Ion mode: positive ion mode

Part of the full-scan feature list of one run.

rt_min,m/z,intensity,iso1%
0.69,146.166,2.0e2,-
0.71,112.009,2.5e2,-
0.71,125.989,1.6e2,-
0.72,110.004,7.5e2,-
0.72,223.989,3.6e2,-
0.72,200.974,2.8e2,-
0.72,111.012,2.6e2,-
0.72,182.965,2.2e2,-
0.72,198.941,2.1e2,-
0.72,151.037,1.6e2,-
0.73,128.021,1.8e2,-
0.74,114.103,3.0e2,-
0.75,131.129,3.3e2,-
0.76,320.864,5.6e2,-
0.78,710.640,4.5e2,-
0.78,794.597,4.2e2,-
0.78,878.556,3.7e2,-
0.78,962.513,3.0e2,40
0.78,712.638,3.0e2,-
0.78,1046.468,2.6e2,-
0.78,1132.433,2.1e2,-
0.78,1130.420,1.6e2,-
0.79,290.844,3.2e3,-
0.79,542.720,2.1e3,9
0.79,206.880,1.8e3,-
0.79,458.761,1.5e3,-
0.79,292.846,1.2e3,-
0.79,122.924,1.1e3,-
0.79,460.761,7.6e2,-
0.79,208.886,6.8e2,-
0.79,716.598,6.4e2,-
0.79,380.763,5.1e2,-
0.79,718.596,4.3e2,-
0.79,634.639,4.2e2,-
0.79,626.681,4.0e2,-
0.79,802.556,3.8e2,-
0.79,884.517,3.7e2,-
0.79,886.518,3.3e2,-
0.79,796.594,3.2e2,-
0.79,374.807,3.1e2,-
0.79,1052.440,3.1e2,-
0.79,546.718,3.0e2,-
0.79,628.681,2.7e2,-
0.79,124.925,2.5e2,-
0.79,1222.358,2.3e2,-
0.79,882.547,1.7e2,-
0.79,291.853,1.6e2,-
0.80,548.686,4.2e2,-
0.80,670.820,2.5e2,-
0.80,586.866,2.3e2,-
0.80,502.905,1.7e2,-
0.80,251.029,1.9e3,12
0.80,420.946,2.3e2,-
0.81,222.989,6.7e2,-
0.82,176.125,3.4e2,-
0.83,185.034,8.7e2,-
0.83,174.897,3.1e2,-
0.83,310.826,2.8e2,-
0.83,296.065,2.4e2,-
0.83,349.004,1.6e2,-
0.84,258.110,1.9e2,-
0.86,148.061,3.9e2,10
0.86,159.079,1.6e2,-
0.87,219.027,2.9e2,-
0.89,455.108,1.9e2,-
0.92,263.016,2.8e2,-
0.92,117.075,1.9e2,-
0.92,323.072,1.8e2,-
0.93,723.178,5.7e2,-
0.93,458.179,5.0e2,-
0.93,490.172,3.6e2,17
0.93,1065.281,3.4e2,-
0.93,1407.383,1.7e2,-
0.94,543.120,6.5e2,24
0.94,325.108,6.4e2,-
0.94,382.079,6.0e2,-
0.94,383.076,5.5e2,13
0.94,783.199,5.1e2,-
0.94,244.092,4.3e2,-
0.94,127.040,3.2e2,9
0.94,279.046,3.0e2,-
0.94,261.037,2.8e2,-
0.94,343.120,2.5e2,-
0.94,441.092,2.5e2,-
0.94,739.142,2.4e2,31
0.94,541.124,1.7e2,43
0.94,163.062,1.6e2,-
0.95,664.100,3.7e2,32
0.95,837.113,2.2e2,34
0.95,145.051,2.2e2,-
1.44,179.049,3.2e2,-
1.45,308.075,2.0e3,-
1.45,974.182,3.6e2,44
1.46,309.094,5.8e2,-
1.46,310.088,3.2e2,-
1.56,318.040,2.2e2,-
1.58,334.001,1.9e2,26
1.60,118.032,6.7e2,-
1.61,280.084,3.8e2,16
1.61,639.107,1.6e2,-
